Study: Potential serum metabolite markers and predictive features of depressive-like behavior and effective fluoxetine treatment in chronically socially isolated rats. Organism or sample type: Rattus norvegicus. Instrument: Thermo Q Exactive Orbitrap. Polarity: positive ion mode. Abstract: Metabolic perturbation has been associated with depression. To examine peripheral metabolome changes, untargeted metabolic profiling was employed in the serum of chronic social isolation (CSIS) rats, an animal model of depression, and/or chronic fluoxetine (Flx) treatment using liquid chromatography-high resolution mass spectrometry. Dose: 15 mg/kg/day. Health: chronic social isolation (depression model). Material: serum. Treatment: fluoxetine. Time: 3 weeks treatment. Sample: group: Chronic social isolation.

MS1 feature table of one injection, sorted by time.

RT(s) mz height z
843 60.0446 2.9e5 -
843 317.1577 1.8e5 -
843 83.0696 1.5e5 -
843 83.0523 1.3e5 -
843 83.0804 9.3e4 -
843 392.1046 7.7e4 -
843 213.1595 7.6e4 -
843 185.1282 7.5e4 -
843 326.0840 7.0e4 -
843 85.0605 6.6e4 -
843 83.0404 6.4e4 -
843 82.0416 6.3e4 -
843 673.1673 6.0e4 -
843 416.0658 5.9e4 -
843 173.1283 5.6e4 -
843 328.3202 5.1e4 -
843 595.1521 5.0e4 -
843 622.1701 4.8e4 -
843 380.0160 3.6e4 -
843 338.0497 3.5e4 -
843 305.1238 3.4e4 -
843 155.0812 3.0e4 -
847 231.1699 5.0e5 -
847 171.0761 7.4e4 -
850 147.1125 5.0e4 -
850 96.0573 2.6e4 -
850 134.0446 2.4e4 -
853 90.0548 1.1e6 -
853 144.9819 9.7e5 1
853 114.0661 6.7e5 -
853 141.1133 4.6e5 -
853 254.1494 5.1e4 -
853 518.3206 3.7e4 -
853 299.1822 3.5e4 -
853 759.5695 3.4e4 -
853 226.1545 3.4e4 -
853 107.9666 2.8e4 -
853 216.1226 2.6e4 -
853 192.1016 2.2e4 -
853 127.0500 2.1e4 -
853 174.1122 2.0e4 -
857 224.0113 2.3e5 -
857 239.0691 1.5e5 -
857 161.1282 1.2e5 -
857 181.9879 1.1e5 -
857 186.9807 5.4e4 -
857 153.0107 5.2e4 -
857 128.9505 4.0e4 -
857 200.9961 3.9e4 -
857 198.0040 3.6e4 -
857 113.9633 3.6e4 -
857 713.8413 2.9e4 -
857 196.0036 2.7e4 -
857 270.9771 2.6e4 -
857 228.0071 2.2e4 -
860 240.0497 8.4e4 -
860 100.0392 4.7e4 -
860 351.1575 3.2e4 -
860 239.1384 2.8e4 -
860 195.9931 2.4e4 -
860 92.0367 2.2e4 -
860 174.0815 2.1e4 -
860 145.1051 2.0e4 -
866 229.1291 1.5e6 1
866 84.0806 6.6e5 -
866 60.0558 4.4e5 -
866 120.0653 3.1e5 -
866 83.0569 2.4e5 -
866 296.1268 1.6e5 -
866 124.0887 1.3e5 -
866 251.1109 9.9e4 -
866 136.9998 2.1e4 -
866 155.9934 2.1e4 -
870 245.1854 4.5e5 -
870 133.1334 4.1e5 -
870 72.0807 3.9e5 -
870 187.1439 7.6e4 -
870 684.2537 5.3e4 -
870 193.0655 3.3e4 -
870 100.0789 2.5e4 -
870 406.3281 2.3e4 -
873 151.0404 2.4e4 -
876 82.0133 2.5e4 -
880 144.9819 9.9e5 -
880 130.1588 5.4e5 -
880 162.0758 3.1e5 -
880 225.1317 2.4e5 -
880 169.0455 8.5e4 -
880 217.1541 6.8e4 -
880 165.0671 6.7e4 -
880 250.1771 5.8e4 -
880 81.0422 4.5e4 -
880 211.0560 4.0e4 -
880 95.0437 3.9e4 -
880 123.0805 3.8e4 -
880 150.0549 3.6e4 -
880 133.0631 3.2e4 -
880 230.2475 2.4e4 -
880 136.0480 2.3e4 -
880 222.1483 2.2e4 -
880 121.0646 2.0e4 -
883 180.0863 3.9e5 -
883 94.0449 2.4e5 -
883 60.0446 2.2e5 -
883 199.1186 1.2e5 -
883 114.5582 8.6e4 -
883 460.2505 4.9e4 -
883 189.0463 3.8e4 -
883 240.1008 3.0e4 -
883 94.5466 2.8e4 -
883 183.0612 2.3e4 -
883 145.0492 2.1e4 -
886 198.1234 1.3e6 1
886 123.0401 8.8e5 1
886 220.1052 7.1e5 -
886 154.1336 3.7e5 -
886 212.1389 4.1e4 -
886 248.9828 3.1e4 -
886 296.9648 2.9e4 -
886 208.0746 2.9e4 -
886 151.0286 2.6e4 -
889 165.0507 1.5e6 1
889 164.0666 6.0e5 1
889 152.0358 5.5e5 1
889 260.1598 2.3e5 -
889 110.0081 2.0e5 1
889 166.0512 1.7e5 -
889 255.1333 1.6e5 1
889 170.0408 1.1e5 -
889 222.1960 1.1e5 -
889 124.0410 1.0e5 -
889 141.0506 7.6e4 -
889 265.0148 6.2e4 -
889 88.0505 4.5e4 -
889 177.9958 4.0e4 -
889 94.5454 3.4e4 -
889 184.0565 2.6e4 -
889 209.1281 2.5e4 -
893 124.0237 6.3e4 -
893 266.1855 4.5e4 -
893 322.1862 2.6e4 -
893 197.0404 2.3e4 -
896 204.1471 1.3e5 -
896 158.1285 1.2e5 -
896 96.0573 2.4e4 -
899 192.0615 9.8e5 1
899 206.0770 1.7e5 -
899 884.7043 1.1e5 -
899 884.4535 9.4e4 2
899 885.2046 5.5e4 -
899 404.1738 3.8e4 -
899 211.0673 3.4e4 -
899 100.0789 2.7e4 -
899 210.1121 2.2e4 -
902 90.0548 9.6e5 -
902 217.1542 8.6e4 -
902 151.0300 4.0e4 -
902 262.1391 3.8e4 -
902 133.0630 2.9e4 -
902 413.2650 2.7e4 -
902 368.4241 2.3e4 -
906 197.1030 4.4e5 1
906 211.1187 1.0e5 -
906 110.0712 5.9e4 -
906 239.0967 4.3e4 -
909 276.1548 2.3e5 -
909 180.0864 2.0e5 -
909 219.0849 1.2e5 -
909 206.1140 8.1e4 -
909 393.2967 5.8e4 -
909 271.1032 4.4e4 -
912 124.0887 1.6e5 -
912 650.3600 9.4e4 -
912 240.1701 6.5e4 -
912 228.0966 3.3e4 -
912 106.0860 2.4e4 -
912 109.0714 2.4e4 -
915 225.1229 4.5e5 1
915 219.1336 3.4e5 -
915 317.1811 1.4e5 -
915 288.1184 1.4e5 -
915 296.1153 2.9e4 -
915 136.0480 2.1e4 -
919 84.0806 8.0e5 -
919 241.0305 7.5e5 -
919 245.0376 5.2e5 -
919 141.1132 3.9e5 -
919 216.1451 2.6e5 -
919 223.0743 2.6e5 -
919 60.0446 2.5e5 -
919 239.1384 1.3e5 -
919 108.5762 1.1e5 -
919 223.9880 1.1e5 -
919 293.0084 2.8e4 -
919 100.0721 2.4e4 -
919 108.0573 2.2e4 -
922 104.1068 1.6e6 -
922 196.1532 8.9e5 -
922 143.1177 8.2e5 -
922 249.0447 5.2e5 -
